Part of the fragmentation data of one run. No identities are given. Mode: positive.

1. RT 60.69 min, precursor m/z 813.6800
mass 184.0252 rel 100;
mass 184.9387 rel 10;
mass 627.5980 rel 4;
mass 628.6260 rel 37;
mass 753.5746 rel 12;
mass 754.5585 rel 9;
mass 795.7538 rel 12

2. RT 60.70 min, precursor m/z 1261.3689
mass 281.1581 rel 46;
mass 355.1462 rel 12;
mass 552.0472 rel 23;
mass 593.1307 rel 42;
mass 675.7780 rel 32;
mass 775.6191 rel 40;
mass 787.0532 rel 13;
mass 810.5884 rel 39;
mass 868.4946 rel 20;
mass 967.3962 rel 37;
mass 989.7018 rel 44;
mass 1023.8146 rel 29;
mass 1057.9606 rel 100;
mass 1097.3771 rel 41;
mass 1127.0624 rel 49;
mass 1153.6534 rel 51;
mass 1167.3242 rel 15;
mass 1200.1039 rel 20;
mass 1202.0857 rel 38;
mass 1203.8955 rel 47;
mass 1245.2928 rel 20;
mass 1246.8361 rel 24

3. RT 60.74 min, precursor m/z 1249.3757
mass 269.0173 rel 7;
mass 281.1028 rel 38;
mass 282.0522 rel 26;
mass 341.0827 rel 33;
mass 342.0669 rel 16;
mass 355.1206 rel 47;
mass 356.1591 rel 33;
mass 372.0032 rel 9;
mass 412.1990 rel 6;
mass 415.3141 rel 12;
mass 429.0737 rel 100;
mass 430.1235 rel 25;
mass 445.2146 rel 8;
mass 503.1359 rel 49;
mass 504.1299 rel 58;
mass 542.0511 rel 9;
mass 651.1912 rel 5;
mass 947.3707 rel 5;
mass 1104.9835 rel 6;
mass 1169.7783 rel 5;
mass 1184.9199 rel 16;
mass 1186.3838 rel 73

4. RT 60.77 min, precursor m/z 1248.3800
mass 250.9575 rel 5;
mass 280.9442 rel 31;
mass 295.1134 rel 4;
mass 340.9714 rel 37;
mass 355.0893 rel 51;
mass 371.0631 rel 34;
mass 429.0315 rel 100;
mass 445.1176 rel 15;
mass 503.1489 rel 58;
mass 519.0964 rel 4;
mass 637.4887 rel 5;
mass 651.1776 rel 5;
mass 906.0021 rel 7;
mass 1168.6085 rel 5;
mass 1183.7554 rel 10;
mass 1184.7158 rel 10;
mass 1185.3948 rel 46

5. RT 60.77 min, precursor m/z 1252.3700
mass 267.0129 rel 21;
mass 281.2548 rel 27;
mass 326.0082 rel 19;
mass 327.0566 rel 31;
mass 342.1861 rel 19;
mass 343.1267 rel 40;
mass 344.9136 rel 20;
mass 355.1022 rel 43;
mass 356.1538 rel 26;
mass 357.1387 rel 61;
mass 371.2179 rel 28;
mass 374.9485 rel 23;
mass 429.2247 rel 32;
mass 430.1239 rel 19;
mass 431.1833 rel 100;
mass 432.1663 rel 33;
mass 447.1723 rel 24;
mass 505.1595 rel 23;
mass 506.1742 rel 25;
mass 1188.3036 rel 24;
mass 1189.1301 rel 47;
mass 1234.2954 rel 17

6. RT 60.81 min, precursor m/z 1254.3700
mass 267.1151 rel 59;
mass 284.1695 rel 37;
mass 301.0906 rel 38;
mass 325.0961 rel 35;
mass 341.0253 rel 57;
mass 343.0384 rel 53;
mass 355.1663 rel 71;
mass 356.9985 rel 88;
mass 358.0471 rel 44;
mass 359.0359 rel 36;
mass 429.1421 rel 31;
mass 431.2172 rel 100;
mass 432.1770 rel 38;
mass 433.2145 rel 46;
mass 446.2712 rel 36;
mass 867.6062 rel 35;
mass 890.9469 rel 35;
mass 1164.2808 rel 34;
mass 1175.3497 rel 36;
mass 1191.1816 rel 87;
mass 1218.0057 rel 40;
mass 1237.1538 rel 41

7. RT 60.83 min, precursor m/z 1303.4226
mass 504.2256 rel 6;
mass 726.8604 rel 19;
mass 728.5194 rel 7;
mass 745.6552 rel 6;
mass 788.8398 rel 9;
mass 844.2964 rel 10;
mass 851.0579 rel 9;
mass 995.8472 rel 6;
mass 996.9965 rel 100;
mass 1119.8612 rel 5;
mass 1173.0542 rel 6;
mass 1198.4702 rel 13;
mass 1228.3718 rel 9;
mass 1245.4681 rel 12;
mass 1258.5446 rel 20;
mass 1265.9673 rel 11;
mass 1285.2007 rel 6

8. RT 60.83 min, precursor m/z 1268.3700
mass 303.0610 rel 16;
mass 398.1926 rel 13;
mass 429.1740 rel 50;
mass 446.5099 rel 14;
mass 510.5353 rel 13;
mass 618.4255 rel 16;
mass 670.2914 rel 12;
mass 810.6514 rel 23;
mass 824.2585 rel 16;
mass 878.6290 rel 17;
mass 983.7821 rel 13;
mass 1016.6017 rel 24;
mass 1046.4894 rel 17;
mass 1047.7775 rel 22;
mass 1062.8877 rel 44;
mass 1067.3229 rel 22;
mass 1083.9280 rel 17;
mass 1208.6481 rel 67;
mass 1238.5679 rel 73;
mass 1240.4395 rel 20;
mass 1250.0890 rel 100;
mass 1252.3992 rel 50

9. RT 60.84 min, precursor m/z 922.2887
mass 281.0381 rel 18;
mass 282.0348 rel 21;
mass 341.1031 rel 55;
mass 342.0815 rel 36;
mass 355.0787 rel 85;
mass 356.0262 rel 59;
mass 371.1505 rel 100;
mass 372.0736 rel 59;
mass 429.1186 rel 80;
mass 430.1342 rel 27;
mass 445.1310 rel 57;
mass 446.0882 rel 70;
mass 503.3474 rel 13;
mass 504.2214 rel 34;
mass 520.2196 rel 16;
mass 663.3472 rel 13;
mass 783.6265 rel 13;
mass 817.8713 rel 13;
mass 838.6968 rel 37;
mass 865.5558 rel 13;
mass 905.1229 rel 33;
mass 906.0590 rel 35

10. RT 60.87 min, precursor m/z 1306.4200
mass 355.1634 rel 20;
mass 425.2719 rel 9;
mass 575.4165 rel 15;
mass 730.4338 rel 10;
mass 782.7079 rel 34;
mass 784.6074 rel 11;
mass 789.7427 rel 10;
mass 800.4810 rel 16;
mass 904.6055 rel 9;
mass 945.6046 rel 18;
mass 998.8657 rel 81;
mass 1009.7845 rel 22;
mass 1039.1576 rel 18;
mass 1188.1471 rel 26;
mass 1230.3011 rel 18;
mass 1246.4905 rel 43;
mass 1247.1383 rel 15;
mass 1247.9980 rel 21;
mass 1260.3688 rel 22;
mass 1271.6516 rel 9;
mass 1274.5214 rel 10;
mass 1288.3081 rel 100

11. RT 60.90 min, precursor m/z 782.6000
mass 184.0314 rel 5;
mass 390.2764 rel 12;
mass 392.2935 rel 5;
mass 393.3210 rel 9;
mass 420.3549 rel 6;
mass 421.3405 rel 11;
mass 422.3260 rel 6;
mass 446.3290 rel 5;
mass 641.5953 rel 100;
mass 642.3383 rel 4;
mass 722.6438 rel 8;
mass 723.5488 rel 26;
mass 764.6326 rel 7

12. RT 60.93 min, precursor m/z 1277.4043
mass 265.8587 rel 9;
mass 440.4181 rel 18;
mass 540.4208 rel 11;
mass 574.7035 rel 10;
mass 694.4375 rel 12;
mass 766.9669 rel 17;
mass 785.9360 rel 18;
mass 849.2234 rel 11;
mass 892.1378 rel 11;
mass 916.9376 rel 8;
mass 921.2653 rel 16;
mass 936.7375 rel 31;
mass 969.9862 rel 100;
mass 984.9597 rel 8;
mass 1051.0417 rel 21;
mass 1091.9503 rel 24;
mass 1095.7993 rel 12;
mass 1174.8177 rel 12;
mass 1216.2460 rel 8;
mass 1217.2377 rel 19;
mass 1259.1644 rel 67;
mass 1260.1428 rel 42

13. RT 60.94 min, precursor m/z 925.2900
mass 341.0490 rel 35;
mass 342.9367 rel 35;
mass 355.0955 rel 40;
mass 356.1367 rel 44;
mass 357.1935 rel 21;
mass 371.2839 rel 68;
mass 372.2639 rel 54;
mass 373.1284 rel 57;
mass 374.1343 rel 26;
mass 429.1266 rel 49;
mass 430.1623 rel 21;
mass 445.2617 rel 31;
mass 447.1428 rel 61;
mass 448.1590 rel 47;
mass 571.4277 rel 19;
mass 784.7493 rel 50;
mass 785.6958 rel 100;
mass 840.6157 rel 20;
mass 865.6786 rel 50;
mass 897.1906 rel 24;
mass 906.9901 rel 70;
mass 907.8677 rel 77

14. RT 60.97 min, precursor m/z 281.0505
mass 123.1313 rel 8;
mass 141.1138 rel 5;
mass 207.1794 rel 8;
mass 217.2672 rel 6;
mass 221.1479 rel 7;
mass 235.2021 rel 6;
mass 237.2050 rel 7;
mass 238.2519 rel 5;
mass 239.2522 rel 14;
mass 245.2180 rel 23;
mass 263.2620 rel 100

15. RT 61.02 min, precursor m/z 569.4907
mass 175.1664 rel 5;
mass 177.1179 rel 6;
mass 197.1307 rel 4;
mass 211.1646 rel 5;
mass 215.1513 rel 29;
mass 243.2202 rel 7;
mass 267.1642 rel 75;
mass 285.2118 rel 65;
mass 303.1547 rel 11;
mass 337.2067 rel 4;
mass 473.3720 rel 6;
mass 506.5116 rel 5;
mass 509.4103 rel 7;
mass 513.4231 rel 13;
mass 524.4328 rel 7;
mass 551.5029 rel 100;
mass 552.4335 rel 11

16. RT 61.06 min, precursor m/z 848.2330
mass 207.0156 rel 9;
mass 237.0131 rel 100;
mass 311.0684 rel 14;
mass 341.0002 rel 6;
mass 355.0460 rel 13;
mass 371.0818 rel 15;
mass 385.0894 rel 6;
mass 429.0768 rel 11;
mass 445.1034 rel 15;
mass 459.2214 rel 8;
mass 533.1880 rel 6

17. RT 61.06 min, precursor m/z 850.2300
mass 237.0789 rel 100;
mass 238.0795 rel 24;
mass 239.0755 rel 24;
mass 311.0973 rel 5

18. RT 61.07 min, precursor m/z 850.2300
mass 207.0837 rel 9;
mass 237.0463 rel 100;
mass 238.0519 rel 35;
mass 239.0680 rel 29;
mass 311.1460 rel 13;
mass 312.0621 rel 7;
mass 313.0801 rel 6;
mass 355.1285 rel 6;
mass 356.1378 rel 4;
mass 357.0962 rel 7;
mass 371.1041 rel 10;
mass 372.0972 rel 7;
mass 373.1618 rel 5;
mass 385.1921 rel 6;
mass 429.1187 rel 6;
mass 431.1080 rel 9;
mass 445.1634 rel 7;
mass 446.1028 rel 5;
mass 447.1215 rel 7;
mass 535.2115 rel 4;
mass 709.6805 rel 9

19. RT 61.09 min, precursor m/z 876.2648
mass 184.0264 rel 11;
mass 237.0475 rel 5;
mass 577.0664 rel 5;
mass 591.3539 rel 5;
mass 690.7344 rel 11;
mass 691.6080 rel 6;
mass 693.4462 rel 5;
mass 734.6849 rel 100;
mass 735.6660 rel 25;
mass 756.6196 rel 10;
mass 788.5553 rel 6;
mass 789.5276 rel 8;
mass 799.0160 rel 7;
mass 812.4307 rel 6;
mass 815.0188 rel 5;
mass 815.7179 rel 21;
mass 816.5675 rel 27;
mass 817.5848 rel 22;
mass 818.7805 rel 7;
mass 857.6742 rel 29;
mass 858.6157 rel 24;
mass 859.5397 rel 6

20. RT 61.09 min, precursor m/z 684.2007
mass 147.0654 rel 4;
mass 149.0448 rel 56;
mass 167.0552 rel 12;
mass 207.0320 rel 5;
mass 221.0840 rel 43;
mass 223.0637 rel 7;
mass 225.0426 rel 46;
mass 239.0946 rel 20;
mass 266.9990 rel 7;
mass 281.0510 rel 18;
mass 285.0095 rel 44;
mass 299.0615 rel 23;
mass 324.9862 rel 12;
mass 341.0177 rel 67;
mass 342.9968 rel 4;
mass 355.0694 rel 27;
mass 359.0283 rel 100;
mass 400.9845 rel 16;
mass 418.9948 rel 9

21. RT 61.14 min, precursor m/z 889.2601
mass 184.0581 rel 15;
mass 566.5317 rel 7;
mass 604.8108 rel 9;
mass 681.7240 rel 8;
mass 703.7266 rel 14;
mass 704.6782 rel 7;
mass 705.7880 rel 17;
mass 706.7373 rel 9;
mass 801.6746 rel 18;
mass 802.6372 rel 18;
mass 804.7333 rel 8;
mass 807.7955 rel 14;
mass 825.8851 rel 11;
mass 826.7881 rel 7;
mass 828.7045 rel 34;
mass 829.7314 rel 100;
mass 830.7401 rel 33;
mass 843.8979 rel 17;
mass 853.7169 rel 12;
mass 870.8279 rel 50;
mass 871.6979 rel 50;
mass 872.6262 rel 10

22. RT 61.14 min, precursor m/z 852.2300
mass 184.0731 rel 14;
mass 223.0640 rel 4;
mass 237.0791 rel 100;
mass 238.0797 rel 45;
mass 239.0756 rel 58;
mass 240.0773 rel 10;
mass 241.0721 rel 5;
mass 313.0945 rel 4

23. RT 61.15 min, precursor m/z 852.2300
mass 184.0566 rel 7;
mass 207.0285 rel 14;
mass 237.0318 rel 100;
mass 238.0387 rel 61;
mass 239.0205 rel 81;
mass 239.9656 rel 16;
mass 241.0897 rel 8;
mass 311.1154 rel 13;
mass 312.0940 rel 8;
mass 313.0935 rel 12;
mass 355.1444 rel 8;
mass 356.1493 rel 8;
mass 357.1453 rel 16;
mass 373.1530 rel 15;
mass 431.1641 rel 11;
mass 446.1193 rel 7;
mass 447.1693 rel 18;
mass 448.1506 rel 9;
mass 710.9080 rel 8;
mass 711.6570 rel 8;
mass 792.6897 rel 15;
mass 793.6681 rel 20

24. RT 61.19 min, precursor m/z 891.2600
mass 183.9883 rel 100;
mass 185.0065 rel 7;
mass 526.7118 rel 7;
mass 607.3743 rel 8;
mass 632.6232 rel 8;
mass 673.3418 rel 23;
mass 705.7848 rel 10;
mass 706.7428 rel 19;
mass 743.8297 rel 9;
mass 792.7974 rel 7;
mass 802.6731 rel 9;
mass 803.6644 rel 13;
mass 809.8326 rel 30;
mass 814.5909 rel 8;
mass 828.7965 rel 14;
mass 831.0730 rel 17;
mass 831.7173 rel 32;
mass 832.5872 rel 12;
mass 833.7737 rel 39;
mass 847.9576 rel 8;
mass 872.9969 rel 31;
mass 873.7645 rel 19

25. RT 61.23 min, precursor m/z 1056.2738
mass 248.9897 rel 5;
mass 250.9939 rel 16;
mass 265.0137 rel 4;
mass 266.9526 rel 23;
mass 281.0058 rel 38;
mass 324.9574 rel 15;
mass 326.9463 rel 6;
mass 340.9689 rel 47;
mass 355.0293 rel 100;
mass 371.0250 rel 90;
mass 429.1364 rel 49;
mass 430.1351 rel 4;
mass 445.0896 rel 89;
mass 503.1603 rel 21;
mass 519.0787 rel 26;
mass 996.5862 rel 6;
mass 1037.9294 rel 12;
mass 1038.8920 rel 6

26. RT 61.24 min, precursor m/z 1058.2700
mass 266.9955 rel 36;
mass 281.1080 rel 30;
mass 283.0201 rel 13;
mass 325.0909 rel 12;
mass 341.0917 rel 28;
mass 341.9571 rel 16;
mass 343.1005 rel 19;
mass 355.0779 rel 100;
mass 356.0968 rel 36;
mass 357.1235 rel 35;
mass 371.0491 rel 70;
mass 372.0153 rel 32;
mass 373.0770 rel 37;
mass 429.1110 rel 44;
mass 430.1171 rel 14;
mass 431.1632 rel 25;
mass 445.1218 rel 51;
mass 446.1880 rel 37;
mass 447.1877 rel 33;
mass 503.2484 rel 14;
mass 505.1907 rel 14;
mass 519.1714 rel 19

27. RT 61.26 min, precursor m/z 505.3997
mass 221.1400 rel 11;
mass 235.2001 rel 11;
mass 281.0434 rel 37;
mass 282.0790 rel 20;
mass 283.0475 rel 47;
mass 343.1196 rel 12;
mass 347.1008 rel 10;
mass 416.1785 rel 8;
mass 417.1554 rel 32;
mass 418.2200 rel 9;
mass 431.4216 rel 7;
mass 442.2585 rel 6;
mass 445.4146 rel 21;
mass 447.4223 rel 21;
mass 459.7359 rel 13;
mass 460.4178 rel 46;
mass 461.4523 rel 6;
mass 469.5307 rel 15;
mass 487.4720 rel 100;
mass 488.4237 rel 21;
mass 489.2825 rel 12;
mass 496.9903 rel 8

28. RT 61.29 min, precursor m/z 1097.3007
mass 447.3191 rel 40;
mass 459.4810 rel 28;
mass 538.3770 rel 28;
mass 577.5575 rel 20;
mass 626.5211 rel 26;
mass 635.3020 rel 29;
mass 784.9082 rel 25;
mass 810.6658 rel 35;
mass 811.7808 rel 21;
mass 815.6168 rel 28;
mass 836.7252 rel 49;
mass 841.6870 rel 40;
mass 842.5929 rel 29;
mass 943.2850 rel 20;
mass 962.4814 rel 36;
mass 968.0525 rel 22;
mass 1008.9572 rel 21;
mass 1011.2140 rel 32;
mass 1037.8898 rel 76;
mass 1063.0060 rel 40;
mass 1080.0339 rel 100;
mass 1080.8091 rel 99

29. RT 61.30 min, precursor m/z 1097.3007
mass 567.3621 rel 27;
mass 642.5212 rel 27;
mass 673.6241 rel 39;
mass 711.4614 rel 22;
mass 748.6545 rel 24;
mass 772.5802 rel 23;
mass 784.5977 rel 36;
mass 808.5858 rel 43;
mass 811.8457 rel 27;
mass 892.7000 rel 21;
mass 928.8668 rel 23;
mass 1018.0861 rel 33;
mass 1034.6364 rel 26;
mass 1037.1261 rel 49;
mass 1037.8146 rel 64;
mass 1039.1500 rel 37;
mass 1040.1583 rel 66;
mass 1051.8625 rel 35;
mass 1061.9342 rel 38;
mass 1079.0768 rel 96;
mass 1080.0400 rel 100;
mass 1080.8790 rel 42

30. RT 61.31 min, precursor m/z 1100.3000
mass 355.1310 rel 98;
mass 370.9781 rel 34;
mass 475.0266 rel 38;
mass 562.9835 rel 36;
mass 626.8888 rel 65;
mass 727.4490 rel 48;
mass 751.4550 rel 38;
mass 782.8303 rel 45;
mass 785.4937 rel 58;
mass 810.8152 rel 84;
mass 874.5385 rel 38;
mass 911.9705 rel 45;
mass 954.9987 rel 34;
mass 959.9060 rel 51;
mass 998.5677 rel 46;
mass 1037.2623 rel 56;
mass 1038.9525 rel 44;
mass 1040.9064 rel 78;
mass 1043.0431 rel 53;
mass 1065.3256 rel 46;
mass 1082.0344 rel 60;
mass 1082.9779 rel 100

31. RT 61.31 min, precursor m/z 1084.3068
mass 341.0691 rel 19;
mass 355.1041 rel 39;
mass 371.1014 rel 50;
mass 372.0175 rel 17;
mass 429.2458 rel 21;
mass 430.1929 rel 37;
mass 445.2059 rel 18;
mass 458.4127 rel 19;
mass 564.1943 rel 17;
mass 626.2741 rel 25;
mass 666.4235 rel 17;
mass 685.4333 rel 17;
mass 740.9484 rel 21;
mass 749.5105 rel 17;
mass 784.5315 rel 20;
mass 841.6885 rel 20;
mass 971.7836 rel 18;
mass 1025.9556 rel 37;
mass 1026.9214 rel 33;
mass 1048.8265 rel 22;
mass 1066.8524 rel 100;
mass 1068.4803 rel 46

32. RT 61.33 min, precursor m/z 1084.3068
mass 280.9247 rel 23;
mass 340.9603 rel 31;
mass 355.0864 rel 39;
mass 371.0802 rel 66;
mass 413.4131 rel 18;
mass 445.0992 rel 39;
mass 459.3532 rel 29;
mass 506.5289 rel 18;
mass 507.2649 rel 18;
mass 519.1417 rel 19;
mass 766.4386 rel 15;
mass 782.3494 rel 19;
mass 787.1567 rel 21;
mass 810.4856 rel 17;
mass 837.0549 rel 16;
mass 874.7401 rel 23;
mass 999.8008 rel 17;
mass 1024.0363 rel 30;
mass 1039.9420 rel 17;
mass 1065.9747 rel 100;
mass 1067.0027 rel 54;
mass 1067.7250 rel 18

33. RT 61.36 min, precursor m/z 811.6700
mass 184.0013 rel 70;
mass 627.5642 rel 14;
mass 628.5715 rel 15;
mass 751.5852 rel 100;
mass 752.5558 rel 97;
mass 793.7179 rel 12

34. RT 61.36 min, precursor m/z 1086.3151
mass 266.9614 rel 5;
mass 281.0212 rel 25;
mass 282.1111 rel 7;
mass 341.0712 rel 7;
mass 342.0671 rel 15;
mass 355.1284 rel 63;
mass 356.1639 rel 25;
mass 371.1947 rel 12;
mass 372.2586 rel 8;
mass 429.0834 rel 34;
mass 430.1815 rel 22;
mass 445.1632 rel 6;
mass 503.1905 rel 22;
mass 504.1519 rel 32;
mass 577.2432 rel 5;
mass 1022.2565 rel 5;
mass 1036.6283 rel 8;
mass 1037.7661 rel 27;
mass 1038.3728 rel 100;
mass 1052.2474 rel 41;
mass 1053.2133 rel 5;
mass 1070.0233 rel 6

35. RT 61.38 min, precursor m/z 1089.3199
mass 281.0976 rel 8;
mass 282.0589 rel 5;
mass 341.0576 rel 4;
mass 342.1324 rel 6;
mass 355.0514 rel 21;
mass 356.0529 rel 19;
mass 357.0572 rel 12;
mass 358.0535 rel 7;
mass 429.1388 rel 15;
mass 430.0845 rel 14;
mass 431.0358 rel 11;
mass 432.1112 rel 9;
mass 447.1326 rel 5;
mass 503.0653 rel 10;
mass 504.1468 rel 9;
mass 505.1625 rel 7;
mass 506.2076 rel 12;
mass 579.2737 rel 5;
mass 1038.9130 rel 12;
mass 1040.2671 rel 100;
mass 1054.2445 rel 30

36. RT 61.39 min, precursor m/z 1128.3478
mass 355.1562 rel 47;
mass 429.1570 rel 23;
mass 430.1491 rel 37;
mass 469.5093 rel 21;
mass 503.5247 rel 22;
mass 647.6932 rel 21;
mass 784.0513 rel 22;
mass 805.7052 rel 21;
mass 835.7322 rel 27;
mass 836.6476 rel 23;
mass 885.7858 rel 34;
mass 945.9801 rel 21;
mass 966.0851 rel 32;
mass 973.8016 rel 20;
mass 1007.9395 rel 23;
mass 1047.9530 rel 31;
mass 1056.0494 rel 29;
mass 1070.4333 rel 22;
mass 1071.9316 rel 24;
mass 1094.1738 rel 19;
mass 1110.7549 rel 77;
mass 1111.8639 rel 100

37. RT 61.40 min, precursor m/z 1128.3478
mass 355.1768 rel 100;
mass 429.1189 rel 82;
mass 517.2511 rel 22;
mass 623.2468 rel 26;
mass 715.2726 rel 21;
mass 757.7869 rel 30;
mass 789.5804 rel 27;
mass 792.0938 rel 27;
mass 838.5344 rel 20;
mass 844.7690 rel 29;
mass 860.0404 rel 43;
mass 861.3717 rel 20;
mass 981.2024 rel 21;
mass 991.7108 rel 19;
mass 1027.9135 rel 19;
mass 1046.7885 rel 22;
mass 1052.1144 rel 20;
mass 1068.1268 rel 35;
mass 1068.8822 rel 25;
mass 1095.8933 rel 23;
mass 1110.0901 rel 26;
mass 1110.8728 rel 29

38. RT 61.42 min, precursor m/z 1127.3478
mass 276.2632 rel 41;
mass 429.0996 rel 71;
mass 430.0595 rel 71;
mass 519.5336 rel 76;
mass 624.7225 rel 31;
mass 802.3878 rel 29;
mass 812.6493 rel 53;
mass 823.7463 rel 39;
mass 834.5935 rel 73;
mass 841.8718 rel 43;
mass 842.7195 rel 44;
mass 844.6135 rel 42;
mass 845.2249 rel 38;
mass 857.6931 rel 100;
mass 859.5109 rel 36;
mass 865.6283 rel 55;
mass 888.9220 rel 48;
mass 910.8666 rel 51;
mass 960.0496 rel 54;
mass 1068.1600 rel 35;
mass 1069.4799 rel 38;
mass 1091.9237 rel 75

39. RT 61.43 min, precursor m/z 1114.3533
mass 250.9216 rel 6;
mass 268.1184 rel 5;
mass 281.0259 rel 30;
mass 326.9349 rel 6;
mass 341.8574 rel 8;
mass 355.1007 rel 100;
mass 356.0723 rel 37;
mass 371.0201 rel 12;
mass 372.1648 rel 6;
mass 415.9477 rel 6;
mass 429.1237 rel 42;
mass 430.0899 rel 31;
mass 445.2258 rel 14;
mass 446.0960 rel 7;
mass 503.1215 rel 33;
mass 504.2072 rel 26;
mass 577.2369 rel 8;
mass 578.0487 rel 5;
mass 1013.4659 rel 8;
mass 1037.2126 rel 18;
mass 1038.3080 rel 45;
mass 1052.3906 rel 22

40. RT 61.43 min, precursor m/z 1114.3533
mass 251.0356 rel 5;
mass 267.0351 rel 18;
mass 280.9966 rel 25;
mass 324.9596 rel 5;
mass 341.0822 rel 20;
mass 355.0691 rel 100;
mass 355.7523 rel 7;
mass 371.1487 rel 14;
mass 415.0457 rel 7;
mass 429.0559 rel 69;
mass 445.1272 rel 16;
mass 503.0889 rel 39;
mass 519.2963 rel 5;
mass 576.6268 rel 5;
mass 577.2627 rel 10;
mass 1012.6544 rel 5;
mass 1036.3435 rel 6;
mass 1037.3655 rel 52;
mass 1051.3495 rel 26;
mass 1096.0900 rel 5

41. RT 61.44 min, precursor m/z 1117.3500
mass 281.0623 rel 27;
mass 283.0650 rel 23;
mass 341.0403 rel 16;
mass 355.1683 rel 64;
mass 356.0993 rel 53;
mass 357.1898 rel 46;
mass 358.1317 rel 14;
mass 372.1494 rel 14;
mass 429.1469 rel 34;
mass 430.1413 rel 39;
mass 431.1150 rel 50;
mass 445.0994 rel 14;
mass 446.2216 rel 21;
mass 448.2406 rel 13;
mass 503.2025 rel 15;
mass 504.2734 rel 48;
mass 505.1609 rel 45;
mass 506.2097 rel 16;
mass 579.1512 rel 13;
mass 1039.5925 rel 24;
mass 1040.3610 rel 100;
mass 1054.2959 rel 53

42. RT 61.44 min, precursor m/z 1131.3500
mass 355.1104 rel 35;
mass 469.4406 rel 17;
mass 540.1360 rel 21;
mass 548.4599 rel 100;
mass 825.7574 rel 83;
mass 851.9017 rel 80;
mass 869.8972 rel 65;
mass 884.6495 rel 95;
mass 1045.1675 rel 100;
mass 1112.8578 rel 21;
mass 1113.6400 rel 25

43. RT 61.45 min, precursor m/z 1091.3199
mass 281.1190 rel 6;
mass 355.1337 rel 18;
mass 356.0436 rel 15;
mass 357.1338 rel 21;
mass 358.1138 rel 8;
mass 359.1075 rel 6;
mass 429.2751 rel 8;
mass 430.0932 rel 7;
mass 431.1824 rel 18;
mass 432.0836 rel 9;
mass 433.1866 rel 8;
mass 447.2277 rel 10;
mass 503.2182 rel 6;
mass 504.1335 rel 8;
mass 505.1026 rel 11;
mass 506.1710 rel 13;
mass 507.1321 rel 8;
mass 1026.2332 rel 6;
mass 1040.4707 rel 6;
mass 1041.7117 rel 35;
mass 1042.3336 rel 100;
mass 1056.2758 rel 37

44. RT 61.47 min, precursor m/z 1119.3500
mass 283.0409 rel 31;
mass 343.1866 rel 42;
mass 355.0546 rel 56;
mass 356.1270 rel 76;
mass 357.1934 rel 100;
mass 358.0991 rel 36;
mass 371.1740 rel 25;
mass 372.1734 rel 39;
mass 429.1161 rel 29;
mass 430.2173 rel 42;
mass 432.2467 rel 35;
mass 433.3761 rel 25;
mass 506.1959 rel 76;
mass 580.1660 rel 30;
mass 614.7842 rel 64;
mass 615.8014 rel 30;
mass 632.6377 rel 92;
mass 633.5920 rel 41;
mass 956.7383 rel 39;
mass 1041.6426 rel 41;
mass 1042.3226 rel 92;
mass 1056.3877 rel 66

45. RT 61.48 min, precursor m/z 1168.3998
mass 586.5018 rel 44;
mass 713.5842 rel 27;
mass 749.6747 rel 31;
mass 775.8281 rel 36;
mass 781.5291 rel 45;
mass 782.6266 rel 36;
mass 805.6176 rel 54;
mass 824.8102 rel 29;
mass 835.7328 rel 53;
mass 865.7147 rel 27;
mass 885.8739 rel 68;
mass 961.7424 rel 36;
mass 1024.2485 rel 50;
mass 1052.4126 rel 31;
mass 1081.1443 rel 30;
mass 1093.3940 rel 28;
mass 1094.0629 rel 28;
mass 1110.5024 rel 45;
mass 1125.8820 rel 46;
mass 1134.7449 rel 32;
mass 1151.3900 rel 100;
mass 1152.1284 rel 59

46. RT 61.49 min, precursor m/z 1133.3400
mass 446.2171 rel 37;
mass 490.0866 rel 34;
mass 605.6722 rel 43;
mass 628.6401 rel 39;
mass 646.7926 rel 57;
mass 651.6305 rel 50;
mass 653.6592 rel 33;
mass 730.1803 rel 44;
mass 747.8212 rel 34;
mass 756.6224 rel 52;
mass 810.7113 rel 61;
mass 811.6832 rel 33;
mass 860.7732 rel 33;
mass 955.9445 rel 35;
mass 970.8701 rel 73;
mass 975.7113 rel 38;
mass 1010.6786 rel 34;
mass 1070.9900 rel 34;
mass 1073.6830 rel 100;
mass 1075.4954 rel 45;
mass 1101.5485 rel 46;
mass 1115.2289 rel 73

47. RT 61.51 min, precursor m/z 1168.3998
mass 632.4271 rel 15;
mass 714.8127 rel 15;
mass 756.5508 rel 28;
mass 772.9314 rel 14;
mass 786.7101 rel 14;
mass 865.8062 rel 22;
mass 901.9796 rel 14;
mass 911.4233 rel 15;
mass 985.4691 rel 22;
mass 1012.4336 rel 26;
mass 1013.6074 rel 17;
mass 1018.3447 rel 14;
mass 1049.1708 rel 15;
mass 1108.4991 rel 42;
mass 1109.9934 rel 16;
mass 1122.2838 rel 33;
mass 1123.1991 rel 33;
mass 1132.0723 rel 15;
mass 1133.1311 rel 16;
mass 1138.1815 rel 20;
mass 1150.0337 rel 76;
mass 1150.9218 rel 100

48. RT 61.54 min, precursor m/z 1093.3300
mass 1044.3748 rel 1;
mass 1093.3463 rel 100

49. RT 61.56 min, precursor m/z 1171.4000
mass 461.1531 rel 20;
mass 669.6166 rel 29;
mass 772.1918 rel 32;
mass 779.8955 rel 20;
mass 810.8717 rel 27;
mass 835.7770 rel 40;
mass 836.8827 rel 38;
mass 862.1505 rel 44;
mass 869.9814 rel 28;
mass 875.2148 rel 24;
mass 878.1676 rel 31;
mass 916.5682 rel 33;
mass 1025.9497 rel 36;
mass 1042.1215 rel 43;
mass 1067.2202 rel 38;
mass 1088.5510 rel 23;
mass 1112.9558 rel 61;
mass 1114.1349 rel 30;
mass 1136.1329 rel 33;
mass 1139.8158 rel 21;
mass 1141.2606 rel 39;
mass 1153.7473 rel 100

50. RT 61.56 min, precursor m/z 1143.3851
mass 338.0337 rel 35;
mass 355.9155 rel 86;
mass 493.1824 rel 28;
mass 607.2820 rel 37;
mass 674.3641 rel 32;
mass 702.7042 rel 28;
mass 798.6497 rel 28;
mass 819.6339 rel 31;
mass 835.9713 rel 29;
mass 870.8101 rel 31;
mass 897.9407 rel 44;
mass 972.9769 rel 39;
mass 1022.9974 rel 46;
mass 1056.0765 rel 35;
mass 1071.1377 rel 38;
mass 1083.7834 rel 29;
mass 1085.9789 rel 27;
mass 1099.1613 rel 62;
mass 1108.1792 rel 34;
mass 1108.9044 rel 57;
mass 1126.1332 rel 100;
mass 1127.1162 rel 97

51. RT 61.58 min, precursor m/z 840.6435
mass 183.9732 rel 56;
mass 655.5919 rel 100;
mass 780.6368 rel 13;
mass 781.6571 rel 5

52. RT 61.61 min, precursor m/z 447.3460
mass 85.1024 rel 14;
mass 99.0789 rel 15;
mass 141.0727 rel 66;
mass 148.9903 rel 5;
mass 289.0975 rel 100;
mass 307.1767 rel 31;
mass 431.1754 rel 8

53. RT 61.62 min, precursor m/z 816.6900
mass 184.0732 rel 100;
mass 185.0769 rel 25;
mass 186.0776 rel 14

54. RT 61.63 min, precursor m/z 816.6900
mass 183.9650 rel 100;
mass 184.9711 rel 27;
mass 185.9600 rel 13;
mass 756.6245 rel 4;
mass 757.5256 rel 7;
mass 773.5377 rel 10;
mass 797.7557 rel 9;
mass 798.7267 rel 18

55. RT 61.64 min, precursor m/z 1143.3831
mass 402.1458 rel 37;
mass 414.4213 rel 38;
mass 426.4141 rel 30;
mass 516.8597 rel 31;
mass 623.2864 rel 48;
mass 697.8956 rel 43;
mass 730.2113 rel 30;
mass 835.8856 rel 72;
mass 836.7961 rel 68;
mass 845.5502 rel 53;
mass 860.0103 rel 42;
mass 909.7976 rel 36;
mass 910.9438 rel 37;
mass 1030.1243 rel 35;
mass 1083.5476 rel 55;
mass 1084.6761 rel 45;
mass 1085.9926 rel 34;
mass 1097.8607 rel 37;
mass 1116.0266 rel 33;
mass 1123.1036 rel 38;
mass 1126.0203 rel 100;
mass 1126.8782 rel 43

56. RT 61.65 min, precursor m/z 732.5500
mass 183.9868 rel 100;
mass 364.1901 rel 6;
mass 365.2344 rel 8;
mass 392.2474 rel 8;
mass 393.2595 rel 13;
mass 394.2926 rel 9;
mass 591.6068 rel 91;
mass 714.5923 rel 10

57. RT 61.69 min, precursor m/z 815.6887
mass 184.0047 rel 100;
mass 185.0249 rel 21;
mass 185.9870 rel 6;
mass 796.7085 rel 5;
mass 797.7136 rel 20

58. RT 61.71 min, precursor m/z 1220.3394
mass 597.3433 rel 24;
mass 686.1078 rel 39;
mass 757.6788 rel 30;
mass 760.5927 rel 51;
mass 813.8458 rel 21;
mass 838.6958 rel 34;
mass 887.6066 rel 29;
mass 906.4023 rel 100;
mass 917.7797 rel 19;
mass 919.2737 rel 68;
mass 924.8114 rel 27;
mass 942.1124 rel 18;
mass 966.0735 rel 17;
mass 1057.7244 rel 19;
mass 1128.3997 rel 28;
mass 1143.3190 rel 29;
mass 1166.4316 rel 21;
mass 1179.1720 rel 51;
mass 1186.0214 rel 47;
mass 1193.0121 rel 46;
mass 1203.1597 rel 44;
mass 1203.8870 rel 20

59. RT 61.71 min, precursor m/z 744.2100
mass 149.0450 rel 41;
mass 167.0554 rel 9;
mass 184.0733 rel 100;
mass 221.0843 rel 22;
mass 225.0429 rel 19;
mass 239.0950 rel 11;
mass 281.0513 rel 43;
mass 285.0097 rel 12;
mass 299.0620 rel 54;
mass 326.9658 rel 5;
mass 341.0182 rel 28;
mass 344.9765 rel 16;
mass 355.0700 rel 21;
mass 359.0287 rel 39;
mass 367.3210 rel 4;
mass 415.0369 rel 23;
mass 429.0879 rel 5

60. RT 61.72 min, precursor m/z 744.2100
mass 183.9971 rel 21;
mass 221.0118 rel 5;
mass 281.0246 rel 93;
mass 341.0015 rel 16;
mass 355.0760 rel 15;
mass 364.2900 rel 6;
mass 367.3021 rel 4;
mass 378.2800 rel 14;
mass 392.2756 rel 6;
mass 406.2903 rel 8;
mass 415.0320 rel 9;
mass 429.0764 rel 52;
mass 503.0684 rel 100;
mass 503.6818 rel 4;
mass 603.5812 rel 23;
mass 684.5475 rel 12;
mass 726.6423 rel 9

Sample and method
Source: Mus musculus
Mass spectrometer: LTQ Orbitrap Velos
Preparation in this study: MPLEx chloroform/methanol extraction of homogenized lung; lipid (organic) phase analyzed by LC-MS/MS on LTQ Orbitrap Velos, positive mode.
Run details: material: lung; method: lipidomics LC-MS/MS positive mode, LTQ Orbitrap Velos; time: 2 days
Title: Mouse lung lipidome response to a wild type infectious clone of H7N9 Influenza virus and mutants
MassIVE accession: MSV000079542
